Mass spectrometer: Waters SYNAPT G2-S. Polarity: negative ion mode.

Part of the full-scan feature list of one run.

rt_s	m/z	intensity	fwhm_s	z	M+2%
370	734.824	6.1e2	4	-	-
370	399.056	4.0e2	4	-	-
371	819.385	1.5e3	4	-	-
371	676.335	1.2e3	4	-	-
371	582.880	6.7e2	8	-	-
371	1088.014	6.2e2	4	2	-
371	367.049	5.7e2	10	-	-
371	325.129	5.0e2	15	-	-
371	526.244	4.3e2	9	-	-
372	283.264	9.4e2	103	-	-
373	670.350	2.6e3	5	-	-
373	260.093	2.3e3	5	1	-
373	121.030	2.3e3	5	-	-
373	482.199	1.4e3	11	1	-
373	250.987	1.4e3	5	-	-
373	189.017	1.3e3	5	-	-
373	358.091	1.3e3	3	-	-
373	389.030	1.2e3	13	-	-
373	241.087	9.5e2	11	-	-
373	303.137	8.6e2	4	-	-
373	685.331	6.0e2	8	-	-
373	392.979	4.6e2	5	-	-
373	318.975	4.0e2	3	-	-
374	381.106	3.1e3	5	-	-
374	403.087	2.0e3	5	-	-
374	315.136	1.5e3	4	-	-
374	376.118	6.3e2	5	-	-
374	478.999	5.8e2	12	-	-
374	411.012	5.5e2	11	-	-
374	317.129	4.1e2	14	-	-
375	351.054	2.7e3	14	1	-
375	165.979	2.1e3	4	-	-
375	343.140	1.5e3	4	-	-
375	163.061	1.0e3	5	-	-
375	277.129	9.4e2	5	-	-
375	666.252	9.0e2	6	-	-
375	525.270	5.3e2	5	-	-
375	498.252	5.0e2	5	-	-
376	598.266	3.9e3	7	1	-
376	320.114	1.1e3	6	-	-
376	220.098	8.6e2	5	-	-
376	216.124	7.6e2	5	-	-
376	255.114	7.0e2	6	-	-
376	349.002	5.7e2	9	-	-
376	385.186	5.4e2	6	-	-
376	314.209	5.2e2	5	-	-
377	399.056	1.6e3	3	-	-
377	338.160	1.3e3	5	-	-
377	251.050	1.2e3	8	-	-
377	345.171	1.1e3	4	-	-
377	354.155	8.2e2	10	-	-
377	414.213	7.8e2	10	-	-
377	519.266	6.4e2	4	-	-
378	208.073	8.4e2	4	-	-
378	203.033	6.4e2	4	-	-
378	265.003	4.8e2	4	-	-
379	125.097	4.1e3	4	-	-
379	345.054	2.7e3	4	-	-
379	271.050	2.1e3	4	-	-
379	413.041	2.0e3	4	-	-
379	231.124	1.8e3	5	-	-
379	481.030	1.0e3	4	-	-
379	339.040	9.3e2	5	-	-
379	556.309	8.4e2	4	-	-
379	549.016	7.5e2	4	-	-
379	269.046	7.1e2	10	-	-
379	232.924	6.1e2	12	-	-
379	351.218	5.5e2	6	-	-
379	393.064	5.2e2	12	-	-
379	378.156	4.6e2	13	-	-
379	308.099	4.4e2	19	-	-
381	607.227	1.9e3	4	1	-
381	978.952	8.1e2	4	-	-
381	365.196	6.4e2	5	-	-
381	191.073	4.6e2	6	-	-
381	306.915	4.1e2	6	-	-
382	171.103	1.7e3	4	-	-
382	268.082	1.4e3	6	-	-
382	315.098	1.1e3	5	-	-
383	528.263	1.2e3	11	1	-
383	429.212	4.0e2	8	-	-
384	544.293	2.1e3	7	1	-
384	138.020	1.2e3	4	-	-
384	357.213	9.8e2	8	-	-
384	346.132	4.3e2	11	-	-
385	897.426	4.7e2	7	-	-
386	660.340	4.2e3	5	-	-
386	381.227	3.2e3	5	-	-
386	357.214	1.8e3	6	-	-
386	870.190	5.6e2	10	-	-
386	531.260	4.1e2	6	-	-
387	536.265	2.9e3	11	1	-
387	371.229	2.3e3	5	-	-
387	720.247	1.8e3	11	-	-
387	848.201	1.4e3	11	-	-
387	449.215	9.4e2	5	-	-
387	560.273	7.6e2	6	-	-
387	636.189	6.8e2	10	1	-
387	514.807	5.7e2	9	-	-
387	586.271	5.3e2	11	-	-
387	672.237	5.2e2	14	-	-
387	844.188	4.1e2	9	-	-
388	541.334	1.5e3	4	-	-
388	922.205	1.4e3	13	1	-
388	599.261	1.3e3	11	-	-
388	575.242	9.0e2	8	-	-
388	685.388	8.9e2	7	-	-
388	596.249	8.8e2	26	-	-
388	708.217	8.8e2	10	-	-
388	568.203	5.0e2	8	-	-
389	854.218	3.2e3	13	1	17
389	734.212	1.3e3	14	-	-
389	499.287	8.2e2	7	-	-
389	990.192	7.8e2	13	1	-
389	570.325	7.7e2	5	-	-
389	641.233	5.6e2	9	-	-
389	182.119	4.9e2	4	-	-
390	171.103	3.3e3	4	-	-
390	226.109	3.0e3	4	-	-
390	708.374	2.4e3	4	-	-
390	484.273	1.7e3	5	-	-
390	763.379	1.5e3	4	-	-
390	239.091	1.3e3	4	-	-
390	515.240	1.2e3	8	-	-
390	294.096	9.8e2	4	-	-
390	802.202	9.7e2	11	-	-
390	356.153	9.3e2	5	-	-
390	781.216	7.8e2	11	1	-
390	776.203	7.4e2	11	-	-
390	515.058	6.9e2	9	-	-
391	515.321	3.8e3	6	-	-
391	598.239	3.5e3	11	1	-
391	515.249	2.6e3	8	-	-
391	515.164	2.4e3	4	-	-
391	515.199	2.0e3	7	-	-
391	515.410	1.6e3	8	1	-
391	666.226	1.2e3	11	1	-
391	515.459	1.1e3	5	-	-
391	682.193	8.2e2	7	1	-
391	514.597	7.0e2	6	-	-
391	578.242	6.1e2	3	-	-
391	634.237	5.8e2	11	-	-
391	1135.509	5.8e2	5	-	-
391	604.252	5.7e2	10	-	-
391	514.637	5.5e2	5	-	-
391	1177.498	4.9e2	11	-	-
391	694.283	4.1e2	13	-	-
391	1109.507	4.0e2	5	1	88
393	574.267	4.7e3	9	1	14
393	515.472	3.6e3	4	-	-
393	514.896	3.5e3	4	-	-
393	712.227	3.4e3	11	1	-
393	626.296	3.3e3	11	1	12
393	515.566	3.1e3	6	-	-
393	515.647	2.6e3	5	-	-
393	515.038	2.6e3	4	-	-
393	614.208	2.2e3	7	1	35
393	516.394	2.2e3	6	-	-
393	1067.526	2.1e3	5	1	33
393	514.980	2.0e3	7	-	-
393	783.434	1.9e3	3	-	-
393	515.004	1.8e3	5	2	-
393	515.100	1.4e3	7	-	-
393	516.203	1.4e3	4	-	-
393	515.861	1.3e3	4	-	-
393	1181.511	1.3e3	4	1	33
393	1113.526	1.1e3	5	1	-
393	517.198	1.0e3	11	-	-
393	708.211	9.5e2	12	1	-
393	515.810	9.4e2	5	-	-
393	516.427	9.2e2	5	-	-
393	514.621	8.0e2	4	-	-
393	500.267	6.5e2	8	-	-
393	517.230	6.0e2	7	-	-
393	600.260	5.8e2	9	-	-
393	849.204	5.1e2	11	-	-
394	780.215	1.9e3	13	-	-
394	515.213	1.3e3	7	1	-
394	640.228	1.2e3	13	-	-
394	600.332	1.1e3	4	-	-
394	654.200	1.1e3	9	1	-
394	515.492	1.1e3	6	-	-
394	916.188	8.6e2	11	-	-
394	516.230	6.4e2	11	-	-
395	365.232	2.5e3	4	-	-
395	433.219	7.2e2	5	-	-
395	600.240	4.8e2	14	-	-
395	257.082	4.7e2	7	-	-
395	547.293	4.3e2	9	-	-
396	1049.534	4.1e3	8	1	-
396	526.248	1.2e3	10	1	-
396	1117.524	8.5e2	8	1	-
396	864.464	8.1e2	7	-	-
397	150.002	3.7e3	4	-	-
397	252.088	2.3e3	5	-	-
397	920.187	1.0e3	7	1	-
397	571.229	7.7e2	10	-	-
398	134.061	2.3e3	5	-	-
398	464.181	2.1e3	4	-	-
398	596.222	1.8e3	9	1	-
